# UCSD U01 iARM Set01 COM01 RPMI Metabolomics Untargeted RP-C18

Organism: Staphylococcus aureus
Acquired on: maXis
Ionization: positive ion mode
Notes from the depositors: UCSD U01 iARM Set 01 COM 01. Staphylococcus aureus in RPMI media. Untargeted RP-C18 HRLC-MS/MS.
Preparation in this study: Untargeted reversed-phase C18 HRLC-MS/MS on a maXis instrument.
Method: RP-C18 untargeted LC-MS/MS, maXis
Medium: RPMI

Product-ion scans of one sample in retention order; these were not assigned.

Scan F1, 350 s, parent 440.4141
M/Z	Abundance
85.072	5
102.097	14
123.123	6
283.269	69
284.274	18
300.294	15
301.299	5
340.327	100
341.329	33
440.416	62

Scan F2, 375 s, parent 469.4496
M/Z	Abundance
89.065	15
102.097	11
123.121	7
133.092	16
177.115	6
283.181	8
311.298	46
312.307	8
328.325	15
368.358	100
369.361	16
412.381	4
469.455	9

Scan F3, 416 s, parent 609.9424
M/Z	Abundance
117.096	100
175.139	71
233.178	57

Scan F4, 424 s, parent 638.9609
M/Z	Abundance
117.098	100
175.140	56
233.182	28
283.267	26
429.291	29
505.336	21

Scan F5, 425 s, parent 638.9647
M/Z	Abundance
117.097	100
175.138	94
176.136	24
184.892	29
233.177	93
389.259	27

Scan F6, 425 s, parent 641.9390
M/Z	Abundance
117.097	11
175.137	6
313.211	4
371.247	4
641.941	100

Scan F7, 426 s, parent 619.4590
M/Z	Abundance
289.948	7
331.958	11
351.964	10
353.959	5
393.974	22
413.981	17
415.976	16
455.991	23
457.985	6
475.997	25
477.991	44
540.008	100
541.014	9
558.020	37

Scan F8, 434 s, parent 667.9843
M/Z	Abundance
115.080	28
117.095	99
175.138	100
186.130	21
229.157	24
233.178	45
313.204	30
371.240	23
447.303	21

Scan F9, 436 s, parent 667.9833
M/Z	Abundance
117.097	75
175.136	100
212.106	18
233.170	22
291.220	20
299.060	14
311.298	16
313.202	17
371.242	30
389.253	18
621.427	20

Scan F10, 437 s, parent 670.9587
M/Z	Abundance
117.098	14
157.111	7
186.126	8
233.177	8
429.287	5
447.297	6
621.422	4
667.800	6
669.452	32
670.959	100

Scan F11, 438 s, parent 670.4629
M/Z	Abundance
81.038	5
117.095	13
175.136	8
229.157	5
234.182	6
244.133	5
313.204	5
331.221	5
355.071	5
371.237	5
389.254	8
667.459	5
667.787	11
670.460	100

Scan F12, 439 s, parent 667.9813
M/Z	Abundance
117.096	100
175.132	70
355.074	47
622.028	50

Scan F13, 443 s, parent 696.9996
M/Z	Abundance
115.082	12
117.096	100
175.137	55
176.140	18
186.128	15
233.182	38
291.220	15
313.198	18
371.242	11
389.256	14
447.287	11
545.382	10
621.420	16
679.462	10

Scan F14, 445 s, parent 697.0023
M/Z	Abundance
117.095	100
118.099	14
157.109	17
175.139	67
176.138	20
233.179	50
234.183	19
313.200	14
371.242	17
389.245	15
487.323	15
563.387	15
621.415	18
661.450	12

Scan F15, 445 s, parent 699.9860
M/Z	Abundance
117.095	9
175.138	4
186.125	4
233.178	3
255.161	2
313.200	2
355.068	3
389.252	2
390.258	2
447.302	2
505.333	2
679.455	2
698.467	6
699.979	100

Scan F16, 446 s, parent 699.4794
M/Z	Abundance
81.037	2
117.096	4
157.109	2
175.138	6
186.131	5
215.149	2
233.178	4
299.059	2
371.246	2
389.246	2
505.336	2
563.380	2
679.470	2
699.479	100

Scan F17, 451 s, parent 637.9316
M/Z	Abundance
87.050	100
115.080	28
117.096	29
475.292	22
617.398	19
617.901	38

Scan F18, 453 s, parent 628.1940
M/Z	Abundance
73.053	11
167.058	10
223.067	57
225.047	29
281.053	12
285.012	39
286.013	10
299.064	53
300.065	16
355.072	100
356.074	41
357.069	21
359.030	24
371.104	21

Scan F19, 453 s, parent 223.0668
M/Z	Abundance
151.028	16
191.005	25
192.014	12
207.035	47
209.014	100

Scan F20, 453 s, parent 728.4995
M/Z	Abundance
117.096	8
118.099	1
157.108	1
175.137	10
186.129	3
215.146	1
233.177	5
255.158	1
291.217	2
313.200	2
371.236	1
389.258	1
429.280	1
728.497	100

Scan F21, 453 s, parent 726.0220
M/Z	Abundance
81.040	10
99.087	15
115.082	12
117.095	100
118.098	15
175.137	98
186.129	12
233.178	37
234.178	11
291.218	14
389.252	15
429.286	25
447.292	11
505.320	12

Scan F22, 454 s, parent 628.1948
M/Z	Abundance
223.066	62
224.067	15
225.046	40
267.002	10
281.053	15
285.012	50
286.013	11
299.064	65
300.064	17
355.072	100
356.073	42
357.069	19
359.029	26
371.103	18

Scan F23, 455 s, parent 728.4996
M/Z	Abundance
117.096	6
157.107	2
157.128	1
175.136	8
176.141	1
186.129	3
233.179	4
291.217	2
313.200	1
371.241	1
389.252	1
621.415	1
679.463	1
728.500	100

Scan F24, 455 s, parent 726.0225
M/Z	Abundance
115.079	11
117.096	100
175.137	55
186.129	15
233.181	26
244.168	12
255.161	11
291.221	17
331.215	12
389.255	18
447.292	19
487.319	11
563.378	13
621.420	12

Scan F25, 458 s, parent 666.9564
M/Z	Abundance
87.051	100
117.096	17
175.138	20
212.104	17
646.427	32
646.927	36

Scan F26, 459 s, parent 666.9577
M/Z	Abundance
87.050	100
203.134	29
212.109	18
497.286	22
646.435	39
646.930	18
663.411	20

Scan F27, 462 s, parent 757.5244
M/Z	Abundance
81.036	1
117.095	11
175.137	6
186.126	3
215.147	1
233.176	4
255.158	1
291.216	2
313.199	3
371.245	2
389.254	2
429.286	1
487.325	2
757.521	100

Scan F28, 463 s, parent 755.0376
M/Z	Abundance
117.096	100
118.100	12
157.107	10
157.126	13
173.123	10
175.137	51
186.129	16
233.179	55
291.220	26
313.203	11
349.270	12
389.252	19
429.280	15
679.461	10

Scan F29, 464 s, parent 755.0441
M/Z	Abundance
99.085	20
117.096	100
118.101	11
157.109	13
175.137	65
186.129	23
215.146	14
233.179	41
291.222	19
313.201	16
331.215	13
371.244	14
389.254	13
447.297	13

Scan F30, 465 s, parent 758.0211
M/Z	Abundance
117.096	11
157.105	2
175.137	8
186.128	2
195.007	2
233.177	5
313.198	2
389.253	4
447.290	2
448.296	2
505.328	3
737.493	2
756.517	15
758.021	100

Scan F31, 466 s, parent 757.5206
M/Z	Abundance
117.096	10
157.108	3
175.137	7
186.129	2
233.179	6
291.220	2
313.202	3
389.251	3
447.295	4
505.329	3
563.380	2
621.423	2
737.499	3
757.520	100

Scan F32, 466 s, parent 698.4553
M/Z	Abundance
87.050	20
117.097	4
200.124	5
203.133	7
223.068	4
355.066	7
533.328	4
675.945	5
698.453	100

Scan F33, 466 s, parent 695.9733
M/Z	Abundance
87.050	100
117.098	33
145.090	26
203.129	25
675.456	20

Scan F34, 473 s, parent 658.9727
M/Z	Abundance
99.086	22
136.062	22
157.126	100
245.114	29

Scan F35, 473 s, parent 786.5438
M/Z	Abundance
87.049	1
99.086	2
115.085	2
117.097	8
157.103	1
175.136	7
176.141	1
186.130	5
215.147	2
233.178	6
291.219	4
313.193	1
331.213	1
786.540	100

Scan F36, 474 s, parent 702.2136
M/Z	Abundance
167.060	11
223.067	46
224.068	12
225.047	25
285.013	34
299.064	55
300.064	14
355.072	100
356.073	38
357.070	19
359.030	52
360.031	14
371.103	27
429.089	26

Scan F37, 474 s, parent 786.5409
M/Z	Abundance
99.085	2
115.081	2
117.096	10
157.106	2
175.136	6
186.129	3
215.149	2
233.177	3
313.199	2
371.242	2
389.248	3
429.281	2
563.377	2
786.542	100

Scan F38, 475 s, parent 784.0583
M/Z	Abundance
81.037	23
117.095	66
118.101	18
175.137	100
186.129	32
215.150	25
233.178	53
291.219	53
302.211	22
429.287	17
447.295	19
505.339	37
545.363	17
563.378	16

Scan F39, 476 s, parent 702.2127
M/Z	Abundance
223.067	46
225.046	19
281.054	13
285.012	34
297.086	13
299.065	56
300.065	15
355.072	100
356.072	33
357.071	21
359.030	45
360.029	13
371.103	26
429.090	22

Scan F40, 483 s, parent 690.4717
M/Z	Abundance
115.080	5
157.127	10
177.120	3
206.142	3
371.243	4
686.805	12
687.135	18
687.473	11
687.812	8
688.142	4
690.472	100

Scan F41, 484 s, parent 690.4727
M/Z	Abundance
157.128	10
686.801	10
687.143	12
687.476	9
688.138	3
690.472	100

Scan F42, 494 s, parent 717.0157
M/Z	Abundance
157.125	100

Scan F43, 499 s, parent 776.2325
M/Z	Abundance
223.067	37
225.048	11
281.054	12
285.012	22
299.065	56
300.066	11
355.073	100
356.073	33
357.069	23
359.031	37
360.031	12
371.104	33
372.104	15
429.088	20

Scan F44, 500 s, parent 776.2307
M/Z	Abundance
223.067	39
225.048	13
281.054	11
285.013	24
297.086	10
299.065	55
300.065	12
355.071	100
356.073	34
357.071	21
359.031	37
371.104	35
372.104	11
429.091	19

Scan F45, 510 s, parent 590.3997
M/Z	Abundance
117.096	7
255.162	5
389.245	5
467.310	6
587.547	56
588.394	8
588.546	23
590.401	100

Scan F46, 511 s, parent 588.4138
M/Z	Abundance
371.239	100
447.300	65
474.317	68

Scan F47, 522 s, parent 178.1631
M/Z	Abundance
134.099	6
135.107	5
148.116	16
149.124	100
178.162	62

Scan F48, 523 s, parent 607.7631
M/Z	Abundance
117.095	60
313.201	63
389.251	35
604.417	67
605.413	100

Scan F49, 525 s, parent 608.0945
M/Z	Abundance
87.049	59
117.096	100
313.203	63
389.253	80
447.294	62
603.416	71
605.404	81

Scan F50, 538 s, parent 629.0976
M/Z	Abundance
115.081	5
117.097	9
175.138	7
186.130	4
223.068	7
313.198	4
331.215	3
355.073	8
629.097	100

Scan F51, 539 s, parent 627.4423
M/Z	Abundance
117.095	95
186.129	41
355.075	55
380.259	44
621.408	50
624.034	100
625.039	48
625.309	37

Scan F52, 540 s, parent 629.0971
M/Z	Abundance
117.095	9
157.110	3
175.138	7
186.130	6
223.068	3
233.178	4
285.011	3
351.227	3
355.075	5
359.026	3
467.309	3
563.367	3
583.407	3
629.097	100

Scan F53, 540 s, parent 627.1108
M/Z	Abundance
117.097	77
175.139	62
223.066	35
233.178	60
389.252	49
525.344	31
624.039	100

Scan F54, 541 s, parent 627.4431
M/Z	Abundance
117.096	35
175.137	32
186.129	26
215.151	28
285.012	35
299.062	30
313.200	28
355.066	22
621.412	34
624.036	100
625.313	27

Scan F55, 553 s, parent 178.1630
M/Z	Abundance
91.061	5
93.075	5
134.102	6
135.107	6
148.116	21
149.125	100
150.128	6
178.163	59

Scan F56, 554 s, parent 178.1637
M/Z	Abundance
134.102	11
135.110	4
148.117	21
149.124	100
150.130	4
178.161	50

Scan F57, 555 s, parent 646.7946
M/Z	Abundance
117.098	100
157.112	44
175.137	80
233.179	44
389.257	43
409.275	40

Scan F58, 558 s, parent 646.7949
M/Z	Abundance
81.036	53
117.096	100
175.136	86
233.177	62
313.201	55
371.241	42
389.253	41

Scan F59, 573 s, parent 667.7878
M/Z	Abundance
117.096	17
158.969	5
175.137	8
216.924	5
226.956	5
667.787	100

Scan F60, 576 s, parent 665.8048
M/Z	Abundance
117.095	97
175.136	93
206.899	47
216.925	76
218.926	42
226.957	100
233.180	62
380.255	45
447.298	47
663.431	53

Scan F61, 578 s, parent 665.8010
M/Z	Abundance
117.097	45
158.969	55
175.140	38
216.928	53
226.955	100
233.179	39
255.161	33
400.269	26

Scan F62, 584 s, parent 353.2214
M/Z	Abundance
90.985	5
124.092	20
125.096	5
148.092	64
149.091	5
213.116	5
230.144	100
231.144	17

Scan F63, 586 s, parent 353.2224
M/Z	Abundance
124.092	18
148.091	41
149.094	7
172.093	7
230.144	100
231.145	13
254.144	5
